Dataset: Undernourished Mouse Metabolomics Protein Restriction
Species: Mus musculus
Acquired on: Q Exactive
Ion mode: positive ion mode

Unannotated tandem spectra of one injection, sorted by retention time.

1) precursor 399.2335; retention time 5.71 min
[55.055, 128]
[79.055, 35]
[83.087, 151]
[107.051, 668]
[108.082, 761]
[126.093, 106]
[150.094, 265]
[166.089, 54]
[167.097, 50]
[168.104, 999]
[180.104, 70]
[214.126, 223]
[233.168, 30]
[256.136, 49]
[272.132, 28]
[273.135, 82]
[274.147, 572]
[275.179, 188]
[293.190, 446]
[339.211, 54]
[381.222, 36]
[399.233, 307]

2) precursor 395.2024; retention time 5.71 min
[55.019, 31]
[79.055, 56]
[95.051, 45]
[96.082, 47]
[107.051, 565]
[120.082, 192]
[121.090, 79]
[124.078, 306]
[132.082, 35]
[139.040, 113]
[149.025, 49]
[150.093, 53]
[153.020, 45]
[165.021, 393]
[179.038, 41]
[183.031, 138]
[195.032, 43]
[196.115, 49]
[197.086, 43]
[198.094, 154]
[211.102, 49]
[212.110, 376]
[215.072, 53]
[224.110, 29]
[226.126, 719]
[229.136, 35]
[236.109, 40]
[254.121, 84]
[255.069, 38]
[255.093, 78]
[270.115, 59]
[271.124, 999]
[272.132, 714]
[289.075, 76]
[301.075, 270]
[395.202, 953]

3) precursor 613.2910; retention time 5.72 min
[55.055, 56]
[81.071, 95]
[93.071, 85]
[95.087, 106]
[105.071, 83]
[107.087, 121]
[108.013, 50]
[109.103, 65]
[119.087, 140]
[121.103, 57]
[126.024, 750]
[131.088, 80]
[133.103, 79]
[143.088, 73]
[145.103, 121]
[157.103, 131]
[159.119, 153]
[161.135, 62]
[169.104, 60]
[171.119, 99]
[183.120, 81]
[185.135, 80]
[199.151, 143]
[208.066, 151]
[209.135, 243]
[211.151, 59]
[213.167, 92]
[227.147, 183]
[227.182, 93]
[241.198, 57]
[319.246, 194]
[337.257, 330]
[462.274, 999]
[480.284, 562]
[498.295, 419]
[516.305, 176]

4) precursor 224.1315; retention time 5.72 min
[56.943, 15]
[58.066, 126]
[60.082, 87]
[79.055, 227]
[91.056, 199]
[93.071, 763]
[95.050, 53]
[105.046, 44]
[113.965, 56]
[119.051, 89]
[121.067, 267]
[155.977, 33]
[159.971, 22]
[165.057, 397]
[200.976, 24]
[224.131, 999]

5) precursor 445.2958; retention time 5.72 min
[55.055, 136]
[83.087, 128]
[92.043, 42]
[93.072, 51]
[95.087, 44]
[107.051, 651]
[108.054, 143]
[108.082, 626]
[109.086, 159]
[126.093, 111]
[141.081, 45]
[150.083, 40]
[150.093, 239]
[151.098, 73]
[165.094, 186]
[167.097, 55]
[168.104, 999]
[169.108, 264]
[180.104, 72]
[194.046, 51]
[194.794, 41]
[214.126, 202]
[215.130, 118]
[274.148, 318]
[275.151, 218]
[275.180, 111]
[293.189, 216]
[294.193, 202]
[309.354, 41]
[399.233, 380]
[400.237, 580]
[428.209, 61]

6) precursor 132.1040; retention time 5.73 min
[69.071, 72]
[86.098, 999]
[88.006, 212]
[89.003, 111]
[97.011, 102]
[98.009, 46]
[115.966, 40]
[117.961, 22]
[132.104, 21]

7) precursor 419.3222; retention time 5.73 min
[57.071, 428]
[60.937, 35]
[71.087, 999]
[85.102, 432]
[121.030, 285]
[126.844, 51]
[127.150, 78]
[149.026, 819]
[168.145, 39]
[275.229, 43]
[313.158, 43]

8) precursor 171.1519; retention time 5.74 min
[55.055, 226]
[71.963, 36]
[72.045, 959]
[83.087, 284]
[85.872, 33]
[89.072, 974]
[100.114, 57]
[125.097, 35]
[171.152, 999]

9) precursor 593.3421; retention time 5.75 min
[55.055, 24]
[83.087, 26]
[120.082, 29]
[121.091, 35]
[136.078, 118]
[164.073, 133]
[180.105, 72]
[211.126, 143]
[212.134, 93]
[225.142, 117]
[226.149, 21]
[269.132, 36]
[270.140, 64]
[271.148, 109]
[283.148, 65]
[285.164, 367]
[343.170, 545]
[344.177, 999]
[345.177, 37]
[468.256, 106]
[469.264, 78]
[593.341, 923]

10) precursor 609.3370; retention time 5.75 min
[83.087, 50]
[91.055, 32]
[106.066, 70]
[107.051, 234]
[108.082, 266]
[119.051, 69]
[123.046, 82]
[126.094, 60]
[135.046, 31]
[138.093, 41]
[148.078, 418]
[150.094, 280]
[151.041, 81]
[163.041, 179]
[164.072, 36]
[166.089, 999]
[168.104, 477]
[180.104, 96]
[181.052, 48]
[193.052, 47]
[213.094, 51]
[257.084, 117]
[269.084, 39]
[273.163, 66]
[275.179, 73]
[291.175, 319]
[293.190, 416]
[301.158, 128]
[347.162, 32]
[351.128, 50]
[409.134, 47]
[457.169, 84]
[466.242, 37]
[484.252, 47]
[591.329, 38]
[609.336, 57]

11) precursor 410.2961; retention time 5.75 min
[79.055, 32]
[93.071, 53]
[95.087, 39]
[105.071, 39]
[107.087, 70]
[119.087, 69]
[123.082, 33]
[125.026, 39]
[131.087, 47]
[133.103, 42]
[145.103, 38]
[147.047, 29]
[157.104, 35]
[159.119, 48]
[167.036, 76]
[171.119, 131]
[173.135, 46]
[179.036, 60]
[183.120, 43]
[185.135, 46]
[195.120, 33]
[197.135, 70]
[215.146, 42]
[229.162, 37]
[269.194, 65]
[279.216, 32]
[287.094, 30]
[291.054, 86]
[297.226, 37]
[303.214, 28]
[311.240, 33]
[321.225, 120]
[339.237, 263]
[357.247, 999]
[375.257, 111]
[410.295, 174]

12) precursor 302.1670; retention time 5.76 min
[60.887, 16]
[81.988, 18]
[99.045, 24]
[101.061, 21]
[198.130, 33]
[200.133, 27]
[213.105, 57]
[214.113, 65]
[215.156, 42]
[217.954, 20]
[227.121, 154]
[228.128, 53]
[229.137, 61]
[241.137, 27]
[243.153, 576]
[287.143, 318]
[302.167, 999]

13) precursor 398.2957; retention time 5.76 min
[55.055, 40]
[83.087, 44]
[93.071, 23]
[107.051, 73]
[107.087, 32]
[109.103, 23]
[119.087, 22]
[120.083, 47]
[126.093, 28]
[143.088, 34]
[145.103, 70]
[157.103, 26]
[159.119, 49]
[171.120, 31]
[196.114, 21]
[212.109, 37]
[213.114, 49]
[253.199, 190]
[254.122, 36]
[255.124, 65]
[257.108, 28]
[258.112, 30]
[272.132, 593]
[273.135, 999]
[327.236, 360]
[345.247, 196]
[363.258, 37]

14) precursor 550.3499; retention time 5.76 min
[67.055, 125]
[69.071, 125]
[79.055, 83]
[81.071, 305]
[91.055, 86]
[93.071, 202]
[95.087, 247]
[105.071, 220]
[107.087, 299]
[109.103, 258]
[119.087, 200]
[121.103, 157]
[126.024, 102]
[131.087, 110]
[133.103, 137]
[135.119, 88]
[143.087, 101]
[145.103, 328]
[147.119, 125]
[157.103, 113]
[159.119, 283]
[171.119, 142]
[173.135, 101]
[185.135, 79]
[197.135, 102]
[199.151, 153]
[211.152, 92]
[213.167, 179]
[215.182, 107]
[227.183, 108]
[253.198, 79]
[255.213, 169]
[363.310, 120]
[381.320, 999]
[399.331, 989]
[417.342, 865]

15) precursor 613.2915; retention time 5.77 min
[55.055, 63]
[79.055, 56]
[81.071, 88]
[93.071, 72]
[95.087, 72]
[105.071, 99]
[107.087, 122]
[109.103, 71]
[119.088, 116]
[121.103, 76]
[126.024, 742]
[131.088, 64]
[133.103, 66]
[143.088, 55]
[145.103, 88]
[147.119, 64]
[157.103, 138]
[159.119, 96]
[169.104, 45]
[171.119, 76]
[173.135, 49]
[183.120, 54]
[185.135, 76]
[199.151, 139]
[208.067, 148]
[209.135, 180]
[211.151, 50]
[213.167, 139]
[227.147, 160]
[227.182, 52]
[319.246, 194]
[337.256, 309]
[462.274, 999]
[480.284, 490]
[498.293, 369]
[516.306, 178]

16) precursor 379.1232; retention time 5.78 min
[55.019, 30]
[107.051, 189]
[141.020, 37]
[147.046, 75]
[153.020, 112]
[165.021, 999]
[183.031, 286]
[191.036, 27]
[259.063, 26]
[273.079, 190]
[285.080, 406]
[379.122, 301]

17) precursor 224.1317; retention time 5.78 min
[53.040, 19]
[58.066, 148]
[60.082, 61]
[77.040, 33]
[79.055, 232]
[91.056, 184]
[93.071, 681]
[95.051, 51]
[96.939, 17]
[103.056, 28]
[105.046, 37]
[113.965, 52]
[119.051, 105]
[120.059, 17]
[121.067, 218]
[141.960, 34]
[155.977, 34]
[159.972, 28]
[165.057, 363]
[177.960, 16]
[200.975, 36]
[224.131, 999]

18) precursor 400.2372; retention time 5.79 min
[55.055, 128]
[79.055, 44]
[81.071, 26]
[83.087, 168]
[84.090, 55]
[94.067, 32]
[95.087, 28]
[107.051, 643]
[108.054, 150]
[108.082, 802]
[109.086, 172]
[126.093, 89]
[127.097, 35]
[133.147, 27]
[145.137, 27]
[150.093, 273]
[151.097, 113]
[166.088, 31]
[167.097, 71]
[168.104, 999]
[169.108, 312]
[180.105, 34]
[214.126, 119]
[215.129, 104]
[254.200, 31]
[256.136, 34]
[274.147, 362]
[275.151, 297]
[275.179, 106]
[276.183, 106]
[293.190, 241]
[294.194, 231]
[328.239, 28]
[340.215, 41]
[382.226, 54]
[400.237, 263]

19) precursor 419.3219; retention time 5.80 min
[57.071, 579]
[71.087, 999]
[76.033, 46]
[85.102, 515]
[95.087, 50]
[107.128, 44]
[111.046, 51]
[119.051, 55]
[121.030, 235]
[127.150, 76]
[149.025, 877]
[211.168, 50]
[211.810, 54]
[295.147, 55]

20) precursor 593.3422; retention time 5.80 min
[55.055, 33]
[83.087, 39]
[120.083, 29]
[121.090, 25]
[124.078, 20]
[136.078, 114]
[162.094, 21]
[164.073, 135]
[166.089, 26]
[180.104, 127]
[211.126, 135]
[212.133, 102]
[225.141, 103]
[269.133, 33]
[270.139, 64]
[271.148, 91]
[283.148, 59]
[285.164, 324]
[301.159, 45]
[343.170, 517]
[344.177, 988]
[345.178, 35]
[468.255, 101]
[469.263, 92]
[593.341, 999]

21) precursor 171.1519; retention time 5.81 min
[55.055, 257]
[72.045, 961]
[83.087, 323]
[89.072, 968]
[111.082, 41]
[171.152, 999]

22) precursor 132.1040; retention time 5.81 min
[69.071, 57]
[86.098, 999]
[88.006, 162]
[89.003, 104]
[97.011, 59]
[98.009, 32]
[115.966, 28]
[132.104, 30]

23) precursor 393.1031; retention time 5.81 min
[65.040, 34]
[69.035, 36]
[79.019, 48]
[107.051, 107]
[109.103, 38]
[121.030, 73]
[123.083, 33]
[159.119, 35]
[165.020, 54]
[173.062, 65]
[179.036, 402]
[229.053, 86]
[250.193, 32]
[287.060, 163]
[299.059, 859]
[299.093, 73]
[299.817, 37]
[393.101, 999]

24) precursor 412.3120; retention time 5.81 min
[67.055, 28]
[79.055, 28]
[81.071, 52]
[91.055, 30]
[93.071, 61]
[95.087, 54]
[105.071, 77]
[107.087, 94]
[109.103, 26]
[119.087, 81]
[121.103, 41]
[131.087, 41]
[133.103, 62]
[143.088, 25]
[145.103, 60]
[147.119, 50]
[157.104, 33]
[159.119, 88]
[161.135, 41]
[171.119, 130]
[173.135, 55]
[185.135, 69]
[187.150, 33]
[197.135, 32]
[199.151, 78]
[213.131, 53]
[213.167, 93]
[231.142, 44]
[239.182, 34]
[279.213, 27]
[281.230, 91]
[305.230, 27]
[323.241, 103]
[341.252, 999]
[359.263, 501]
[377.275, 61]

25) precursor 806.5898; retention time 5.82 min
[81.071, 48]
[93.071, 54]
[95.087, 44]
[105.072, 52]
[107.087, 63]
[119.087, 70]
[121.103, 36]
[131.087, 32]
[133.103, 55]
[145.103, 59]
[147.119, 53]
[157.103, 30]
[159.119, 77]
[161.135, 44]
[171.119, 99]
[173.135, 43]
[180.105, 35]
[185.135, 53]
[187.151, 38]
[197.135, 24]
[199.151, 64]
[213.130, 54]
[213.167, 87]
[227.183, 23]
[231.141, 54]
[233.157, 32]
[279.214, 41]
[281.230, 95]
[305.232, 48]
[323.242, 102]
[341.252, 999]
[342.256, 36]
[359.263, 587]
[377.274, 207]
[412.311, 299]
[789.565, 27]

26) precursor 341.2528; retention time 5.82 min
[55.055, 30]
[67.055, 38]
[79.055, 41]
[81.071, 66]
[91.056, 44]
[93.071, 72]
[95.087, 70]
[105.072, 103]
[107.087, 88]
[109.103, 29]
[119.087, 85]
[121.103, 54]
[131.087, 35]
[133.103, 72]
[135.119, 27]
[143.087, 42]
[145.104, 68]
[147.119, 56]
[157.104, 44]
[159.119, 98]
[161.135, 48]
[171.119, 128]
[173.135, 77]
[185.135, 74]
[187.151, 34]
[199.151, 60]
[213.130, 38]
[213.167, 87]
[227.182, 22]
[231.141, 36]
[239.183, 30]
[279.215, 22]
[281.230, 86]
[305.231, 35]
[323.241, 63]
[341.252, 999]

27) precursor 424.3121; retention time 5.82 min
[55.055, 70]
[67.055, 62]
[69.071, 52]
[81.071, 144]
[83.087, 69]
[93.071, 57]
[95.087, 159]
[105.071, 78]
[107.087, 74]
[119.087, 94]
[131.087, 80]
[143.088, 136]
[145.103, 153]
[155.088, 60]
[157.104, 174]
[159.119, 62]
[169.103, 69]
[171.119, 70]
[183.120, 88]
[185.135, 93]
[197.135, 57]
[199.151, 59]
[209.135, 147]
[211.151, 82]
[225.167, 100]
[227.146, 105]
[235.152, 164]
[245.157, 73]
[253.162, 126]
[271.172, 184]
[297.189, 67]
[317.231, 125]
[335.241, 364]
[353.252, 999]
[371.263, 506]
[389.274, 350]

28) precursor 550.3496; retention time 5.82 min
[67.055, 132]
[69.071, 106]
[79.055, 91]
[81.071, 262]
[91.056, 85]
[93.071, 209]
[95.087, 192]
[105.071, 155]
[107.087, 168]
[109.103, 268]
[119.087, 151]
[121.103, 63]
[123.118, 77]
[127.114, 84]
[131.088, 65]
[133.103, 113]
[135.119, 79]
[145.104, 260]
[147.119, 106]
[157.104, 102]
[159.119, 239]
[171.119, 81]
[173.135, 93]
[185.135, 122]
[199.150, 67]
[213.167, 133]
[215.183, 72]
[253.199, 105]
[255.214, 137]
[363.309, 149]
[381.320, 999]
[399.331, 886]
[417.342, 673]
[445.208, 65]
[479.270, 78]
[509.229, 63]

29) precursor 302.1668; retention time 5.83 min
[64.996, 20]
[97.066, 27]
[99.046, 73]
[133.872, 25]
[198.130, 52]
[199.141, 39]
[213.105, 76]
[214.113, 50]
[215.158, 45]
[226.127, 33]
[227.121, 141]
[229.137, 39]
[241.137, 34]
[242.142, 29]
[243.152, 658]
[287.143, 327]
[302.166, 999]

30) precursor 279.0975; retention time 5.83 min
[57.071, 53]
[67.055, 81]
[74.068, 20]
[81.071, 80]
[92.050, 22]
[95.087, 60]
[121.029, 27]
[149.025, 741]
[201.049, 300]
[219.060, 403]
[279.097, 999]

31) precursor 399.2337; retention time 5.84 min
[55.055, 104]
[79.055, 43]
[83.087, 144]
[107.051, 628]
[108.082, 741]
[122.098, 22]
[126.093, 107]
[150.094, 251]
[166.089, 53]
[167.097, 63]
[168.104, 999]
[180.104, 71]
[214.126, 230]
[233.168, 28]
[256.137, 59]
[274.147, 626]
[275.179, 180]
[293.190, 460]
[339.212, 55]
[381.221, 48]
[399.233, 348]

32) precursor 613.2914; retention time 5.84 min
[81.071, 72]
[91.055, 55]
[93.071, 91]
[95.087, 104]
[105.071, 115]
[107.087, 81]
[109.103, 65]
[119.087, 102]
[121.103, 77]
[126.024, 743]
[131.087, 60]
[133.103, 87]
[143.088, 48]
[145.104, 91]
[147.119, 82]
[157.103, 92]
[159.119, 110]
[171.119, 85]
[183.119, 69]
[185.135, 122]
[199.151, 120]
[208.067, 143]
[209.135, 251]
[211.151, 73]
[213.166, 138]
[225.167, 49]
[227.147, 165]
[227.183, 66]
[319.245, 224]
[337.257, 395]
[462.207, 49]
[462.273, 999]
[480.284, 619]
[498.297, 440]
[516.307, 173]
[533.329, 55]

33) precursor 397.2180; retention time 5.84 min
[55.055, 96]
[83.087, 123]
[107.051, 45]
[120.083, 30]
[123.046, 23]
[126.093, 76]
[150.093, 38]
[196.114, 26]
[198.094, 50]
[212.110, 56]
[254.120, 39]
[272.132, 999]
[397.217, 132]

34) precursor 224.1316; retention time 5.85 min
[53.040, 19]
[58.066, 139]
[60.082, 72]
[77.040, 31]
[79.055, 223]
[91.055, 171]
[93.071, 627]
[95.051, 41]
[97.971, 16]
[103.024, 16]
[103.056, 23]
[105.046, 19]
[113.965, 45]
[114.949, 14]
[119.051, 90]
[121.067, 200]
[141.961, 17]
[148.953, 14]
[159.972, 29]
[165.057, 335]
[200.975, 35]
[224.131, 999]

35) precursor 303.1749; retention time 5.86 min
[79.055, 27]
[96.082, 27]
[106.067, 24]
[120.083, 82]
[121.090, 39]
[124.078, 202]
[134.098, 23]
[137.062, 62]
[138.093, 53]
[148.078, 58]
[166.089, 109]
[174.094, 28]
[180.104, 388]
[187.124, 19]
[198.131, 43]
[199.090, 19]
[200.134, 18]
[202.125, 19]
[214.113, 33]
[215.122, 101]
[215.157, 50]
[226.126, 38]
[227.121, 37]
[228.127, 82]
[229.137, 39]
[230.144, 54]
[231.152, 16]
[243.152, 772]
[244.156, 41]
[274.134, 17]
[285.163, 22]
[288.146, 40]
[303.174, 999]

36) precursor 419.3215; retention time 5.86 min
[56.042, 49]
[57.071, 440]
[71.087, 999]
[85.102, 610]
[119.051, 146]
[121.030, 93]
[130.068, 80]
[149.026, 969]
[166.089, 188]
[182.106, 43]
[295.147, 172]

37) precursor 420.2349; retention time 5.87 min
[57.071, 86]
[71.087, 166]
[81.071, 20]
[85.103, 95]
[105.071, 29]
[106.067, 53]
[120.082, 25]
[124.078, 28]
[130.067, 533]
[136.077, 48]
[149.025, 128]
[164.073, 26]
[166.089, 654]
[180.105, 170]
[221.110, 44]
[222.117, 29]
[234.117, 21]
[235.126, 95]
[236.135, 29]
[277.137, 30]
[280.124, 69]
[291.174, 184]
[295.148, 999]
[303.174, 61]

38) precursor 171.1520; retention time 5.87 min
[55.055, 218]
[72.045, 999]
[83.087, 314]
[85.886, 33]
[89.072, 930]
[100.113, 102]
[171.152, 965]

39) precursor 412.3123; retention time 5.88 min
[67.055, 30]
[81.071, 66]
[91.055, 28]
[93.071, 57]
[95.087, 56]
[105.071, 96]
[107.087, 80]
[109.103, 29]
[119.087, 86]
[121.103, 39]
[131.088, 45]
[133.103, 60]
[135.119, 31]
[143.088, 29]
[145.103, 53]
[147.119, 59]
[157.103, 38]
[159.119, 87]
[161.135, 50]
[171.119, 120]
[173.135, 62]
[185.135, 58]
[187.151, 45]
[197.135, 27]
[199.151, 85]
[213.131, 47]
[213.167, 78]
[231.141, 50]
[239.183, 33]
[279.214, 27]
[281.230, 81]
[323.241, 87]
[341.252, 999]
[359.263, 476]
[377.273, 55]
[412.312, 30]

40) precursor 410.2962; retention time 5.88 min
[67.055, 49]
[79.055, 58]
[81.071, 63]
[93.071, 101]
[95.087, 60]
[105.071, 91]
[107.087, 68]
[109.102, 48]
[119.087, 56]
[123.118, 53]
[131.087, 63]
[133.103, 49]
[145.103, 74]
[157.103, 66]
[159.119, 51]
[171.120, 114]
[185.135, 55]
[197.135, 67]
[229.161, 52]
[269.192, 102]
[286.296, 50]
[321.225, 162]
[331.845, 48]
[339.237, 328]
[357.247, 999]
[375.259, 82]
[410.296, 175]
